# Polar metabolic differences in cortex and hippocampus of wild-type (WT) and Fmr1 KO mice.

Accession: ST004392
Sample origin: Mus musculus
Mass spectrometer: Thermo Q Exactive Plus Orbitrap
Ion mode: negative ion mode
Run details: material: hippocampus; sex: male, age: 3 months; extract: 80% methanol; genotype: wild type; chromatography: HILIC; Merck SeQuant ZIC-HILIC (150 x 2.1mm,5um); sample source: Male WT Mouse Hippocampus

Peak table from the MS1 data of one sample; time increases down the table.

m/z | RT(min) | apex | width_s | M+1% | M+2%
112.011 | 10.96 | 1.5e5 | 7 | - | -
83.024 | 10.96 | 1.1e5 | 9 | - | -
148.051 | 10.96 | 8.8e4 | 7 | - | -
121.051 | 10.96 | 6.1e4 | 6 | - | -
262.076 | 10.96 | 5.9e4 | 18 | - | -
130.040 | 10.96 | 5.1e4 | 9 | - | -
123.055 | 10.96 | 4.9e4 | 19 | - | -
186.078 | 10.96 | 4.6e4 | 6 | - | -
95.024 | 10.96 | 3.8e4 | 9 | - | -
202.072 | 10.96 | 3.3e4 | 7 | - | -
189.077 | 10.96 | 3.3e4 | 6 | - | -
113.059 | 10.96 | 3.1e4 | 63 | - | -
146.071 | 10.96 | 3.1e4 | 6 | - | -
264.952 | 10.99 | 2.8e5 | 30 | - | -
561.977 | 10.99 | 8.0e4 | 17 | 10 | -
464.988 | 10.99 | 3.5e4 | 19 | - | -
85.028 | 11.01 | 3.1e5 | 9 | - | -
339.992 | 11.01 | 1.3e5 | 24 | - | -
174.936 | 11.01 | 1.2e5 | 28 | - | -
371.974 | 11.01 | 5.2e4 | 23 | - | -
519.994 | 11.01 | 6.4e4 | 17 | - | -
87.007 | 11.03 | 3.3e5 | 4 | - | -
143.107 | 11.03 | 3.0e5 | 6 | - | -
180.521 | 11.03 | 6.4e4 | 15 | - | -
372.984 | 11.03 | 4.2e4 | 12 | - | -
463.999 | 11.04 | 1.4e5 | 19 | 13 | -
463.986 | 11.04 | 1.3e5 | 20 | - | -
482.961 | 11.04 | 1.1e5 | 17 | - | -
372.971 | 11.06 | 1.9e5 | 23 | 17 | -
191.008 | 11.06 | 1.8e5 | 19 | - | -
191.031 | 11.06 | 9.6e4 | 7 | - | -
164.071 | 11.06 | 5.0e4 | 87 | - | -
885.042 | 11.06 | 3.8e4 | 15 | - | -
282.953 | 11.06 | 3.6e4 | 12 | - | -
404.044 | 11.06 | 7.2e4 | 26 | - | -
115.075 | 11.08 | 3.5e5 | 52 | - | -
336.016 | 11.08 | 1.4e5 | 20 | 12 | -
194.936 | 11.08 | 7.7e4 | 20 | - | -
340.993 | 11.08 | 5.1e4 | 24 | - | -
168.990 | 11.08 | 4.8e4 | 22 | - | -
103.039 | 11.08 | 4.7e4 | 35 | - | -
131.070 | 11.08 | 3.6e4 | 58 | - | -
215.128 | 11.08 | 3.3e4 | 13 | - | -
191.046 | 11.11 | 7.9e4 | 12 | - | -
80.964 | 11.11 | 6.8e4 | 20 | - | -
450.948 | 11.11 | 3.3e4 | 29 | 26 | -
436.956 | 11.11 | 3.2e4 | 16 | - | -
169.085 | 11.11 | 3.2e4 | 9 | - | -
74.989 | 11.11 | 3.1e4 | 48 | - | -
191.028 | 11.13 | 2.6e5 | 23 | - | -
539.984 | 11.13 | 4.8e4 | 15 | 11 | -
621.038 | 11.13 | 4.4e4 | 25 | 20 | -
230.999 | 11.13 | 4.0e4 | 17 | - | -
191.005 | 11.13 | 4.0e4 | 6 | - | -
625.186 | 11.16 | 1.6e5 | 19 | - | -
293.997 | 11.16 | 1.1e5 | 23 | - | -
98.955 | 11.16 | 1.0e5 | 25 | - | -
217.016 | 11.16 | 4.0e4 | 23 | - | -
561.966 | 11.16 | 3.1e4 | 12 | - | -
145.051 | 11.18 | 1.6e5 | 10 | - | -
147.029 | 11.18 | 1.5e5 | 34 | - | -
194.927 | 11.18 | 1.4e5 | 15 | - | -
126.987 | 11.18 | 7.5e4 | 16 | - | -
130.997 | 11.18 | 5.8e4 | 16 | - | -
95.024 | 11.18 | 4.5e4 | 9 | - | -
216.919 | 11.18 | 4.4e4 | 15 | - | -
358.054 | 11.18 | 4.1e4 | 23 | 12 | -
310.968 | 11.18 | 3.9e4 | 11 | - | -
199.133 | 11.18 | 3.8e4 | 70 | - | -
143.107 | 11.20 | 3.3e5 | 7 | - | -
129.091 | 11.20 | 2.9e5 | 25 | - | -
212.988 | 11.20 | 1.8e5 | 16 | - | -
174.011 | 11.20 | 6.3e4 | 23 | - | -
154.998 | 11.20 | 5.2e4 | 22 | - | -
88.039 | 11.23 | 2.8e5 | 7 | - | -
79.956 | 11.23 | 8.4e4 | 20 | - | -
118.941 | 11.23 | 8.2e4 | 22 | - | -
216.909 | 11.23 | 6.8e4 | 15 | - | -
213.001 | 11.23 | 4.3e4 | 17 | - | -
128.070 | 11.23 | 4.1e4 | 20 | - | -
149.060 | 11.23 | 3.3e4 | 26 | - | -
96.983 | 11.25 | 3.8e4 | 10 | - | -
560.034 | 11.26 | 5.4e4 | 15 | - | -
626.190 | 11.26 | 3.9e4 | 20 | - | -
123.044 | 11.28 | 1.7e5 | 32 | - | -
432.971 | 11.28 | 1.3e5 | 19 | - | -
90.970 | 11.30 | 2.0e5 | 125 | - | -
638.031 | 11.30 | 1.9e5 | 19 | - | -
231.031 | 11.30 | 1.3e5 | 17 | 29 | -
138.018 | 11.30 | 3.7e4 | 66 | - | -
370.003 | 11.30 | 3.3e4 | 20 | - | -
128.034 | 11.33 | 3.4e5 | 39 | - | -
187.024 | 11.33 | 7.3e4 | 20 | - | -
262.006 | 11.33 | 4.3e4 | 11 | - | -
986.575 | 11.33 | 3.9e4 | 7 | - | -
175.024 | 11.35 | 3.0e5 | 15 | - | -
525.019 | 11.35 | 2.7e5 | 16 | 13 | 4
157.013 | 11.35 | 3.8e4 | 16 | - | -
639.034 | 11.35 | 3.6e4 | 21 | 31 | -
187.144 | 11.35 | 3.6e4 | 20 | - | -
137.060 | 11.35 | 3.2e4 | 35 | - | -
145.061 | 11.35 | 3.2e4 | 25 | - | -
484.049 | 11.37 | 1.5e5 | 13 | - | -
301.531 | 11.37 | 9.2e4 | 16 | - | -
318.512 | 11.37 | 7.9e4 | 21 | - | -
146.071 | 11.37 | 3.2e4 | 7 | - | -
292.892 | 11.38 | 8.3e4 | 18 | - | -
390.981 | 11.40 | 3.2e4 | 18 | - | -
208.534 | 11.42 | 5.6e4 | 15 | - | -
236.902 | 11.42 | 4.1e4 | 49 | - | -
119.024 | 11.42 | 3.2e4 | 7 | - | -
143.107 | 11.45 | 3.5e5 | 77 | - | -
91.029 | 11.45 | 1.0e5 | 7 | - | -
105.044 | 11.45 | 9.3e4 | 33 | - | -
118.040 | 11.45 | 8.3e4 | 29 | - | -
254.913 | 11.45 | 6.4e4 | 47 | - | -
147.067 | 11.45 | 5.8e4 | 22 | - | -
310.902 | 11.45 | 4.7e4 | 13 | - | -
626.053 | 11.45 | 4.4e4 | 17 | 19 | -
254.981 | 11.45 | 3.9e4 | 16 | - | -
125.034 | 11.45 | 3.5e4 | 10 | - | -
173.046 | 11.45 | 3.4e4 | 9 | - | -
177.077 | 11.45 | 3.1e4 | 13 | - | -
432.126 | 11.48 | 1.2e5 | 15 | 14 | -
194.946 | 11.50 | 6.2e4 | 60 | - | -
399.010 | 11.50 | 5.4e4 | 19 | - | -
216.135 | 11.52 | 5.0e4 | 22 | - | -
124.050 | 11.52 | 4.5e4 | 13 | - | -
189.077 | 11.52 | 3.4e4 | 20 | - | -
117.018 | 11.54 | 1.8e5 | 153 | - | -
922.277 | 11.54 | 4.5e4 | 7 | - | -
137.060 | 11.54 | 3.2e4 | 9 | - | -
131.081 | 11.57 | 1.3e5 | 20 | - | -
885.666 | 11.59 | 1.1e5 | 7 | - | -
376.100 | 11.59 | 3.1e4 | 40 | 17 | -
422.088 | 11.62 | 1.4e5 | 18 | - | -
922.443 | 11.62 | 8.9e4 | 9 | - | -
175.062 | 11.62 | 6.1e4 | 22 | - | -
107.024 | 11.62 | 5.1e4 | 9 | - | -
122.035 | 11.64 | 1.1e5 | 22 | - | -
91.029 | 11.64 | 9.9e4 | 10 | - | -
133.051 | 11.64 | 6.2e4 | 33 | - | -
186.078 | 11.64 | 5.6e4 | 22 | - | -
110.035 | 11.64 | 5.4e4 | 19 | - | -
162.066 | 11.64 | 5.3e4 | 22 | - | -
149.046 | 11.64 | 4.6e4 | 16 | - | -
272.089 | 11.67 | 9.1e4 | 29 | - | -
922.400 | 11.67 | 8.1e4 | 6 | 121 | -
458.948 | 11.67 | 3.7e4 | 22 | - | -
922.525 | 11.69 | 1.2e5 | 4 | - | -
168.990 | 11.69 | 1.0e5 | 23 | - | -
308.072 | 11.69 | 5.9e4 | 94 | - | -
137.060 | 11.69 | 3.6e4 | 26 | - | -
360.971 | 11.71 | 1.7e5 | 22 | - | -
159.984 | 11.71 | 8.4e4 | 17 | - | -
416.966 | 11.71 | 3.1e4 | 22 | - | -
307.080 | 11.74 | 1.4e5 | 119 | - | -
241.012 | 11.74 | 6.0e4 | 20 | - | -
321.982 | 11.74 | 4.7e4 | 16 | - | -
86.023 | 11.76 | 3.2e4 | 33 | - | -
440.937 | 11.77 | 3.6e4 | 19 | - | -
404.131 | 11.79 | 2.6e5 | 16 | 17 | -
145.051 | 11.79 | 1.7e5 | 10 | - | -
83.024 | 11.79 | 1.7e5 | 20 | - | -
148.051 | 11.79 | 1.2e5 | 33 | - | -
122.035 | 11.79 | 9.6e4 | 9 | - | -
136.050 | 11.79 | 9.5e4 | 9 | - | -
157.051 | 11.79 | 8.9e4 | 10 | - | -
175.062 | 11.79 | 6.4e4 | 7 | - | -
107.024 | 11.79 | 6.2e4 | 7 | - | -
162.066 | 11.79 | 5.6e4 | 9 | - | -
137.034 | 11.79 | 4.4e4 | 44 | - | -
223.001 | 11.79 | 4.1e4 | 16 | - | -
172.062 | 11.79 | 3.8e4 | 7 | - | -
160.051 | 11.79 | 3.7e4 | 7 | - | -
187.062 | 11.79 | 3.7e4 | 9 | - | -
177.077 | 11.79 | 3.4e4 | 6 | - | -
418.955 | 11.79 | 7.4e4 | 28 | 10 | -
109.039 | 11.81 | 2.7e5 | 35 | - | -
234.913 | 11.81 | 1.2e5 | 55 | - | -
91.029 | 11.81 | 1.2e5 | 10 | - | -
134.035 | 11.81 | 8.9e4 | 10 | - | -
342.960 | 11.81 | 8.0e4 | 19 | - | -
252.924 | 11.81 | 7.4e4 | 52 | - | -
81.044 | 11.81 | 5.2e4 | 23 | - | -
338.049 | 11.82 | 1.9e5 | 26 | - | -
304.061 | 11.82 | 1.0e5 | 19 | 17 | 13
312.891 | 11.82 | 4.6e4 | 45 | - | -
390.116 | 11.84 | 1.2e5 | 17 | 16 | -
150.066 | 11.84 | 7.4e4 | 32 | - | -
146.071 | 11.84 | 4.3e4 | 9 | - | -
202.073 | 11.84 | 4.2e4 | 7 | - | -
201.077 | 11.84 | 3.2e4 | 7 | - | -
119.024 | 11.84 | 3.1e4 | 9 | - | -
129.091 | 11.86 | 3.0e5 | 33 | - | -
123.044 | 11.86 | 1.5e5 | 19 | - | -
159.113 | 11.86 | 1.2e5 | 19 | - | -
118.950 | 11.86 | 5.8e4 | 79 | - | -
370.021 | 11.88 | 5.7e4 | 27 | - | -
254.991 | 11.91 | 9.4e4 | 15 | - | -
